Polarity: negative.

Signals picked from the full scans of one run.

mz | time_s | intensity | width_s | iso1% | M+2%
502.919 | 43 | 5.2e2 | 3 | - | -
501.921 | 43 | 4.3e2 | 3 | - | -
614.900 | 43 | 2.3e2 | 3 | - | -
304.918 | 43 | 1.7e2 | 4 | - | -
762.835 | 43 | 1.7e2 | 3 | - | -
633.871 | 43 | 1.6e2 | 3 | - | -
617.899 | 43 | 1.4e2 | 3 | - | -
876.814 | 43 | 1.2e2 | 2 | 69 | -
874.809 | 43 | 1.2e2 | 3 | - | -
662.829 | 43 | 9.0e1 | 3 | - | -
115.991 | 43 | 8.2e1 | 5 | - | -
288.937 | 43 | 7.1e2 | 4 | 27 | -
500.920 | 43 | 6.7e2 | 3 | - | -
516.898 | 43 | 6.0e2 | 4 | 53 | 61
402.918 | 43 | 5.4e2 | 4 | 38 | 43
274.961 | 43 | 4.6e2 | 5 | 19 | -
273.964 | 43 | 4.1e2 | 4 | - | -
174.958 | 43 | 4.0e2 | 5 | 5 | -
386.942 | 43 | 3.8e2 | 4 | - | -
114.989 | 43 | 3.7e2 | 6 | - | -
630.879 | 43 | 3.6e2 | 3 | - | -
532.876 | 43 | 3.1e2 | 3 | 43 | 41
632.876 | 43 | 2.6e2 | 3 | - | -
418.895 | 43 | 2.3e2 | 4 | - | -
503.914 | 43 | 2.3e2 | 4 | - | -
388.941 | 43 | 2.1e2 | 3 | - | -
616.898 | 43 | 2.0e2 | 3 | - | -
860.836 | 43 | 1.6e2 | 3 | 69 | -
504.911 | 43 | 1.5e2 | 3 | - | -
858.843 | 43 | 1.2e2 | 3 | - | -
130.976 | 43 | 1.2e2 | 4 | - | -
776.811 | 43 | 9.9e1 | 3 | - | -
875.826 | 43 | 9.8e1 | 3 | - | -
890.796 | 43 | 9.3e1 | 3 | 66 | -
731.876 | 43 | 9.3e1 | 3 | - | -
991.793 | 43 | 8.6e1 | 2 | - | -
778.813 | 43 | 8.1e1 | 3 | - | -
988.799 | 43 | 7.7e1 | 3 | 91 | -
146.962 | 43 | 7.6e1 | 5 | - | -
1004.773 | 43 | 7.2e1 | 3 | - | -
1104.788 | 43 | 7.1e1 | 3 | - | -
646.854 | 44 | 2.4e2 | 3 | - | -
746.853 | 44 | 2.2e2 | 3 | - | -
745.859 | 44 | 1.7e2 | 3 | - | -
648.850 | 44 | 1.2e2 | 3 | - | -
116.989 | 44 | 7.9e1 | 6 | - | -
272.959 | 45 | 1.1e3 | 4 | - | -
158.978 | 46 | 9.8e2 | 6 | 21 | 24
242.941 | 46 | 9.4e2 | 2 | - | -
326.903 | 46 | 7.9e2 | 2 | - | -
410.864 | 46 | 6.7e2 | 2 | - | -
746.709 | 46 | 1.6e2 | 2 | - | -
296.883 | 47 | 1.4e3 | 4 | - | -
380.846 | 47 | 1.2e3 | 3 | - | -
548.767 | 47 | 1.0e3 | 3 | - | -
464.805 | 47 | 1.0e3 | 3 | - | -
632.727 | 47 | 8.8e2 | 3 | - | -
800.651 | 47 | 8.4e2 | 3 | - | -
716.689 | 47 | 7.5e2 | 3 | - | -
884.614 | 47 | 5.6e2 | 3 | - | -
802.650 | 47 | 5.2e2 | 3 | - | -
550.766 | 47 | 5.1e2 | 3 | - | -
634.729 | 47 | 4.5e2 | 2 | - | -
968.569 | 47 | 4.3e2 | 2 | - | -
382.845 | 47 | 4.1e2 | 3 | - | -
1052.533 | 47 | 3.7e2 | 2 | - | -
720.688 | 47 | 1.6e2 | 2 | - | -
280.913 | 47 | 1.5e2 | 2 | - | -
215.046 | 47 | 1.5e2 | 3 | - | -
364.871 | 47 | 1.2e2 | 2 | - | -
448.834 | 47 | 1.1e2 | 2 | - | -
212.923 | 47 | 4.8e2 | 3 | - | -
298.885 | 47 | 3.5e2 | 3 | - | -
112.988 | 47 | 1.8e2 | 4 | - | -
214.923 | 47 | 7.4e1 | 3 | - | -
806.607 | 48 | 1.2e3 | 2 | - | -
808.606 | 48 | 9.9e2 | 2 | - | -
890.569 | 48 | 9.0e2 | 2 | - | -
722.645 | 48 | 8.0e2 | 2 | - | -
638.686 | 48 | 8.0e2 | 2 | - | -
470.764 | 48 | 7.8e2 | 2 | - | -
554.725 | 48 | 6.9e2 | 3 | - | -
724.642 | 48 | 5.6e2 | 2 | - | -
812.575 | 48 | 5.4e2 | 2 | - | -
640.682 | 48 | 5.2e2 | 2 | - | -
896.537 | 48 | 5.1e2 | 2 | - | -
898.530 | 48 | 3.8e2 | 2 | - | -
472.764 | 48 | 3.6e2 | 2 | - | -
1064.470 | 48 | 3.3e2 | 2 | - | -
1062.485 | 48 | 2.3e2 | 2 | - | -
1229.411 | 48 | 1.1e2 | 2 | - | -
128.959 | 48 | 2.9e3 | 4 | - | -
130.961 | 48 | 2.9e2 | 3 | - | -
388.804 | 48 | 2.7e2 | 2 | - | -
928.542 | 48 | 2.1e2 | 3 | - | -
706.671 | 48 | 1.1e2 | 3 | - | -
1276.361 | 48 | 9.0e1 | 3 | - | -
129.966 | 48 | 8.3e1 | 3 | - | -
257.070 | 49 | 2.0e2 | 3 | - | -
622.704 | 49 | 1.8e2 | 2 | - | -
131.085 | 49 | 1.6e2 | 5 | - | -
173.107 | 49 | 4.7e2 | 3 | - | -
104.036 | 50 | 6.3e2 | 2 | - | -
131.048 | 50 | 5.6e2 | 2 | - | -
132.032 | 50 | 6.1e2 | 2 | - | -
127.052 | 50 | 2.4e2 | 2 | - | -
333.063 | 50 | 1.6e2 | 3 | - | -
162.940 | 51 | 2.6e3 | 2 | - | -
164.941 | 51 | 2.8e2 | 2 | - | -
245.045 | 51 | 2.4e2 | 5 | - | -
208.059 | 51 | 2.1e2 | 2 | - | -
676.663 | 51 | 8.2e1 | 4 | - | -
538.730 | 51 | 2.7e2 | 2 | - | -
263.894 | 51 | 1.2e2 | 2 | - | -
500.778 | 51 | 1.0e2 | 2 | - | -
195.052 | 51 | 9.9e1 | 4 | - | -
434.801 | 51 | 8.3e1 | 3 | - | -
437.774 | 52 | 7.8e1 | 3 | - | -
165.044 | 52 | 7.2e1 | 5 | - | -
602.999 | 54 | 1.6e2 | 5 | - | -
603.006 | 54 | 1.7e2 | 5 | - | -
126.909 | 55 | 8.1e1 | 4 | - | -
565.048 | 56 | 5.9e2 | 15 | 20 | -
606.073 | 56 | 1.7e2 | 4 | - | -
267.076 | 56 | 1.0e2 | 3 | - | -
404.105 | 56 | 1.4e3 | 3 | - | -
232.892 | 56 | 2.1e2 | 5 | - | -
517.150 | 56 | 1.9e2 | 4 | - | -
262.061 | 56 | 1.4e2 | 2 | - | -
135.923 | 56 | 1.3e2 | 3 | - | -
505.057 | 56 | 9.6e1 | 2 | - | -
1264.242 | 56 | 8.3e1 | 3 | - | -
439.079 | 57 | 3.3e3 | 2 | - | -
341.107 | 57 | 1.3e3 | 3 | - | -
781.203 | 57 | 1.2e3 | 2 | 28 | -
1161.270 | 57 | 9.6e2 | 2 | - | -
819.147 | 57 | 6.1e2 | 2 | 36 | 24
440.089 | 57 | 6.0e2 | 2 | - | -
601.132 | 57 | 5.9e2 | 2 | 26 | -
730.154 | 57 | 5.0e2 | 2 | - | -
683.226 | 57 | 4.6e2 | 2 | - | -
379.085 | 57 | 4.1e2 | 2 | - | -
242.080 | 57 | 4.1e2 | 2 | - | -
917.130 | 57 | 3.8e2 | 2 | 34 | -
209.068 | 57 | 3.3e2 | 2 | - | -
575.010 | 57 | 3.3e2 | 4 | - | -
1004.217 | 57 | 3.0e2 | 2 | - | -
342.117 | 57 | 2.6e2 | 3 | - | -
643.171 | 57 | 1.9e2 | 3 | - | -
179.058 | 57 | 1.7e2 | 3 | - | -
760.076 | 57 | 1.5e2 | 2 | - | -
866.081 | 57 | 1.2e2 | 3 | - | -
503.162 | 57 | 1.2e2 | 2 | - | -
945.126 | 57 | 1.2e2 | 3 | - | -
452.039 | 57 | 1.0e2 | 3 | - | -
113.033 | 57 | 1.0e2 | 2 | - | -
422.030 | 57 | 9.9e1 | 2 | - | -
653.076 | 57 | 9.5e1 | 3 | - | -
493.001 | 57 | 7.8e1 | 3 | - | -
567.168 | 57 | 7.3e1 | 2 | - | -
175.024 | 57 | 8.8e2 | 3 | - | -
115.004 | 57 | 3.5e2 | 4 | - | -
337.081 | 57 | 3.4e2 | 2 | - | -
436.043 | 57 | 3.2e2 | 2 | - | -
466.055 | 57 | 1.2e2 | 2 | - | -
323.029 | 57 | 1.1e2 | 4 | - | -
737.084 | 57 | 9.3e1 | 4 | - | -
310.955 | 57 | 8.2e1 | 3 | - | -
488.991 | 58 | 2.0e2 | 4 | 21 | 24
904.037 | 58 | 7.6e1 | 5 | - | -
316.744 | 58 | 9.9e1 | 4 | - | -
133.016 | 59 | 1.9e2 | 9 | - | -
525.968 | 60 | 8.2e1 | 6 | - | -
523.964 | 61 | 3.0e2 | 13 | - | -
566.055 | 61 | 1.0e2 | 7 | - | -
603.008 | 61 | 9.8e1 | 9 | - | -
659.889 | 61 | 9.6e1 | 9 | - | -
566.048 | 61 | 9.0e1 | 4 | - | -
733.077 | 72 | 7.0e1 | 8 | - | -
272.089 | 73 | 7.5e1 | 11 | - | -
359.018 | 76 | 1.7e2 | 3 | - | -
816.038 | 80 | 1.3e2 | 7 | - | -
523.965 | 81 | 8.3e1 | 13 | - | -
817.036 | 82 | 1.4e2 | 6 | - | -
786.027 | 83 | 9.8e1 | 8 | - | -
755.019 | 84 | 7.7e1 | 10 | - | -
755.030 | 85 | 1.0e2 | 7 | - | -
703.058 | 85 | 8.9e1 | 4 | - | -
360.019 | 86 | 4.0e2 | 13 | - | -
457.968 | 86 | 1.0e2 | 11 | - | -
456.956 | 86 | 8.7e1 | 11 | - | -
359.016 | 87 | 4.7e2 | 5 | - | -
344.036 | 87 | 1.5e2 | 9 | 16 | -
703.067 | 87 | 8.7e1 | 8 | - | -
1054.158 | 87 | 1.4e2 | 10 | - | -
786.013 | 88 | 1.0e2 | 6 | - | -
735.075 | 88 | 8.7e1 | 9 | 41 | -
306.076 | 88 | 8.0e2 | 8 | 16 | 9
733.077 | 88 | 2.5e2 | 8 | - | -
666.074 | 88 | 2.4e2 | 6 | 59 | 28
